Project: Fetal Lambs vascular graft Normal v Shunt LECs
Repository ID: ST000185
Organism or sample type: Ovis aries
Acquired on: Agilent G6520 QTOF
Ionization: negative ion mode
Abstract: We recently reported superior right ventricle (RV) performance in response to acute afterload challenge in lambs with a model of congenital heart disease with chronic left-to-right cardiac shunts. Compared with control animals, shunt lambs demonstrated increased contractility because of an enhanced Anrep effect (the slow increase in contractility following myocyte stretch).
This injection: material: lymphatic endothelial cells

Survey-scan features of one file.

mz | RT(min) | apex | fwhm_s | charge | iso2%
286.912 | 28.05 | 1.8e3 | 157 | - | -
395.867 | 28.05 | 1.7e3 | 111 | - | -
196.884 | 28.07 | 1.4e3 | 17 | - | -
370.870 | 28.07 | 1.4e3 | 76 | - | -
445.193 | 28.07 | 9.2e2 | 8 | - | -
208.934 | 28.09 | 1.6e3 | 45 | - | -
443.254 | 28.09 | 9.0e2 | 40 | - | -
161.004 | 28.09 | 9.0e2 | 47 | - | -
194.935 | 28.10 | 1.6e3 | 10 | - | -
1176.234 | 28.10 | 9.8e2 | 103 | - | -
312.172 | 28.10 | 9.7e2 | 23 | - | -
203.010 | 28.10 | 8.8e2 | 15 | - | -
436.861 | 28.12 | 1.2e3 | 6 | - | -
969.000 | 28.12 | 9.7e2 | 34 | - | -
156.947 | 28.14 | 1.2e3 | 19 | - | -
129.093 | 28.14 | 1.2e3 | 11 | - | -
252.904 | 28.14 | 1.2e3 | 24 | - | -
473.849 | 28.15 | 1.5e3 | 87 | - | -
304.990 | 28.15 | 1.1e3 | 14 | - | -
252.902 | 28.15 | 9.2e2 | 6 | - | -
448.882 | 28.15 | 8.9e2 | 12 | - | -
143.108 | 28.17 | 1.6e3 | 8 | - | -
297.155 | 28.19 | 1.1e3 | 44 | - | -
445.185 | 28.20 | 1.2e3 | 7 | - | -
194.894 | 28.22 | 2.2e3 | 11 | - | -
192.883 | 28.22 | 1.4e3 | 13 | - | -
177.041 | 28.22 | 9.9e2 | 10 | - | -
439.115 | 28.25 | 1.2e3 | 54 | - | -
161.002 | 28.25 | 1.1e3 | 22 | - | -
174.058 | 28.25 | 8.9e2 | 16 | - | -
356.992 | 28.27 | 9.0e2 | 41 | - | -
402.978 | 28.29 | 9.3e2 | 40 | - | -
410.856 | 28.30 | 1.7e3 | 134 | - | -
181.005 | 28.30 | 8.9e2 | 17 | - | -
193.025 | 28.32 | 2.2e3 | 15 | - | -
280.236 | 28.32 | 9.9e2 | 54 | - | -
218.923 | 28.34 | 1.2e3 | 47 | - | -
536.805 | 28.34 | 8.9e2 | 28 | - | -
408.861 | 28.35 | 1.5e3 | 181 | - | -
337.897 | 28.35 | 1.4e3 | 28 | - | -
319.231 | 28.35 | 9.3e2 | 27 | - | -
285.101 | 28.37 | 1.3e3 | 12 | - | -
280.981 | 28.39 | 1.3e3 | 18 | - | -
223.023 | 28.39 | 1.2e3 | 29 | - | -
297.151 | 28.39 | 1.0e3 | 9 | - | -
396.218 | 28.39 | 9.1e2 | 70 | - | -
247.055 | 28.39 | 9.1e2 | 5 | - | -
186.971 | 28.39 | 8.7e2 | 15 | - | -
227.200 | 28.40 | 1.6e3 | 10 | - | -
342.956 | 28.40 | 1.1e3 | 17 | - | -
156.947 | 28.40 | 9.8e2 | 33 | - | -
438.859 | 28.42 | 1.2e3 | 13 | - | -
323.010 | 28.42 | 1.1e3 | 27 | - | -
445.187 | 28.42 | 9.9e2 | 7 | - | -
436.864 | 28.44 | 1.2e3 | 15 | - | -
177.038 | 28.44 | 1.2e3 | 9 | - | -
222.025 | 28.44 | 1.0e3 | 6 | - | -
304.985 | 28.45 | 1.3e3 | 13 | - | -
233.926 | 28.45 | 1.1e3 | 23 | - | -
267.146 | 28.45 | 9.1e2 | 5 | - | -
122.967 | 28.45 | 9.0e2 | 73 | - | -
293.182 | 28.47 | 1.6e3 | 54 | - | -
476.840 | 28.50 | 1.4e3 | 59 | - | -
194.934 | 28.52 | 1.7e3 | 14 | - | -
177.043 | 28.52 | 1.2e3 | 22 | - | -
958.974 | 28.52 | 9.8e2 | 52 | - | -
484.943 | 28.52 | 9.1e2 | 34 | - | -
171.138 | 28.54 | 2.1e3 | 133 | - | -
278.945 | 28.54 | 1.3e3 | 138 | - | -
293.185 | 28.54 | 1.1e3 | 9 | - | -
218.927 | 28.54 | 1.0e3 | 8 | - | -
414.855 | 28.55 | 1.4e3 | 7 | - | -
192.885 | 28.55 | 1.2e3 | 14 | - | -
256.897 | 28.57 | 1.0e3 | 63 | - | -
440.864 | 28.57 | 9.9e2 | 5 | - | -
380.975 | 28.59 | 1.0e3 | 8 | - | -
412.832 | 28.60 | 1.9e3 | 35 | - | -
439.114 | 28.60 | 1.2e3 | 52 | - | -
402.976 | 28.60 | 1.1e3 | 58 | - | -
252.901 | 28.60 | 1.0e3 | 22 | - | -
807.984 | 28.60 | 9.9e2 | 16 | - | -
456.832 | 28.62 | 1.8e3 | 79 | 1 | -
882.998 | 28.62 | 1.1e3 | 22 | - | -
984.986 | 28.62 | 9.5e2 | 7 | - | -
247.056 | 28.62 | 8.9e2 | 11 | - | -
445.188 | 28.64 | 1.0e3 | 7 | - | -
186.974 | 28.65 | 1.2e3 | 7 | - | -
280.232 | 28.65 | 9.4e2 | 13 | - | -
414.862 | 28.67 | 1.5e3 | 9 | - | -
222.027 | 28.69 | 1.1e3 | 19 | - | -
192.883 | 28.70 | 1.6e3 | 37 | - | -
339.200 | 28.70 | 1.1e3 | 38 | - | -
1008.025 | 28.70 | 1.0e3 | 64 | - | -
233.922 | 28.70 | 9.3e2 | 9 | - | -
350.849 | 28.70 | 8.7e2 | 31 | - | -
216.924 | 28.72 | 1.4e3 | 118 | - | -
319.230 | 28.72 | 1.2e3 | 63 | - | -
958.970 | 28.72 | 1.2e3 | 13 | - | -
250.019 | 28.72 | 1.0e3 | 14 | - | -
193.028 | 28.74 | 1.9e3 | 13 | - | -
208.069 | 28.74 | 1.5e3 | 100 | - | -
252.903 | 28.74 | 1.0e3 | 53 | - | -
471.248 | 28.74 | 1.0e3 | 7 | - | -
199.172 | 28.75 | 1.6e3 | 12 | - | -
173.956 | 28.75 | 1.6e3 | 6 | - | -
352.859 | 28.75 | 1.4e3 | 5 | - | -
201.112 | 28.75 | 1.2e3 | 104 | - | -
230.983 | 28.77 | 8.9e2 | 10 | - | -
297.151 | 28.79 | 1.1e3 | 29 | - | -
165.016 | 28.79 | 9.6e2 | 9 | - | -
434.879 | 28.79 | 9.2e2 | 15 | - | -
440.854 | 28.80 | 1.1e3 | 45 | - | -
194.903 | 28.82 | 2.3e3 | 7 | - | -
352.854 | 28.84 | 1.8e3 | 20 | - | -
196.882 | 28.84 | 1.2e3 | 10 | - | -
247.056 | 28.84 | 9.5e2 | 7 | - | -
202.987 | 28.84 | 9.2e2 | 9 | - | -
438.856 | 28.85 | 1.2e3 | 9 | - | -
337.897 | 28.85 | 1.1e3 | 40 | - | -
344.971 | 28.85 | 8.9e2 | 11 | - | -
280.979 | 28.87 | 9.8e2 | 6 | - | -
171.103 | 28.87 | 8.8e2 | 31 | - | -
254.901 | 28.89 | 1.6e3 | 125 | - | -
408.866 | 28.89 | 1.3e3 | 8 | - | -
323.005 | 28.89 | 8.9e2 | 4 | - | -
310.902 | 28.90 | 1.5e3 | 45 | - | -
156.944 | 28.90 | 1.2e3 | 12 | - | -
173.958 | 28.94 | 1.4e3 | 129 | - | -
997.013 | 28.94 | 1.4e3 | 104 | 1 | -
186.972 | 28.94 | 1.1e3 | 21 | - | -
330.981 | 28.94 | 1.0e3 | 62 | - | -
398.864 | 28.95 | 1.4e3 | 19 | - | -
284.269 | 28.97 | 1.2e3 | 18 | - | -
295.229 | 28.97 | 9.2e2 | 17 | - | -
241.974 | 28.99 | 1.0e3 | 9 | - | -
438.859 | 29.00 | 1.5e3 | 27 | - | -
196.877 | 29.00 | 1.2e3 | 9 | - | -
253.025 | 29.00 | 1.2e3 | 6 | - | -
958.976 | 29.00 | 9.9e2 | 18 | - | -
436.860 | 29.04 | 1.2e3 | 10 | 3 | -
121.033 | 29.05 | 1.4e3 | 7 | - | -
233.045 | 29.07 | 1.6e3 | 89 | - | -
276.944 | 29.07 | 1.2e3 | 10 | - | -
396.219 | 29.07 | 9.9e2 | 24 | - | -
406.866 | 29.07 | 9.3e2 | 54 | - | -
156.948 | 29.07 | 8.7e2 | 11 | - | -
233.047 | 29.09 | 1.4e3 | 7 | - | -
218.924 | 29.09 | 1.2e3 | 24 | - | -
280.984 | 29.09 | 1.0e3 | 11 | - | -
361.008 | 29.09 | 8.8e2 | 18 | - | -
234.924 | 29.10 | 9.3e2 | 38 | - | -
412.835 | 29.12 | 1.6e3 | 63 | - | -
958.964 | 29.12 | 1.0e3 | 6 | - | -
473.844 | 29.12 | 8.8e2 | 11 | - | -
247.056 | 29.15 | 1.2e3 | 29 | - | -
291.199 | 29.15 | 1.2e3 | 21 | - | -
414.863 | 29.17 | 1.3e3 | 15 | - | -
177.043 | 29.17 | 1.3e3 | 13 | - | -
342.963 | 29.17 | 9.5e2 | 9 | - | -
406.865 | 29.20 | 1.2e3 | 29 | - | -
445.185 | 29.20 | 9.0e2 | 9 | - | -
436.864 | 29.22 | 1.2e3 | 6 | - | -
285.099 | 29.22 | 1.1e3 | 12 | - | -
276.947 | 29.24 | 1.7e3 | 93 | - | -
174.953 | 29.24 | 1.2e3 | 8 | - | -
443.255 | 29.24 | 8.8e2 | 87 | - | -
414.857 | 29.25 | 1.5e3 | 25 | - | -
266.152 | 29.25 | 1.4e3 | 17 | - | -
969.000 | 29.25 | 1.1e3 | 65 | - | -
230.987 | 29.25 | 1.0e3 | 15 | - | -
186.975 | 29.27 | 1.2e3 | 9 | - | -
984.991 | 29.27 | 9.0e2 | 9 | - | -
305.217 | 29.29 | 1.4e3 | 74 | - | -
330.979 | 29.29 | 9.8e2 | 21 | - | -
210.929 | 29.29 | 8.7e2 | 39 | - | -
293.184 | 29.30 | 1.3e3 | 19 | - | -
288.911 | 29.30 | 8.7e2 | 19 | - | -
882.997 | 29.32 | 1.1e3 | 61 | - | -
243.970 | 29.34 | 1.0e3 | 9 | - | -
335.900 | 29.34 | 8.8e2 | 48 | - | -
370.869 | 29.35 | 9.7e2 | 13 | - | -
249.974 | 29.35 | 8.8e2 | 27 | - | -
310.901 | 29.37 | 1.3e3 | 70 | - | -
241.216 | 29.37 | 1.1e3 | 88 | - | -
304.988 | 29.39 | 1.5e3 | 38 | - | -
196.879 | 29.40 | 1.4e3 | 10 | - | -
201.114 | 29.40 | 1.1e3 | 7 | - | -
1176.236 | 29.40 | 1.0e3 | 124 | - | -
171.101 | 29.40 | 9.3e2 | 25 | - | -
434.883 | 29.40 | 9.1e2 | 24 | - | -
196.884 | 29.42 | 1.1e3 | 10 | - | -
269.247 | 29.44 | 9.1e2 | 55 | - | -
227.201 | 29.45 | 2.1e3 | 127 | - | -
174.958 | 29.45 | 1.1e3 | 16 | - | -
285.100 | 29.47 | 1.3e3 | 72 | - | -
280.235 | 29.47 | 1.2e3 | 79 | - | -
129.091 | 29.47 | 1.2e3 | 66 | - | -
201.112 | 29.47 | 1.2e3 | 12 | - | -
470.886 | 29.47 | 9.3e2 | 6 | - | -
235.180 | 29.49 | 1.6e3 | 131 | - | -
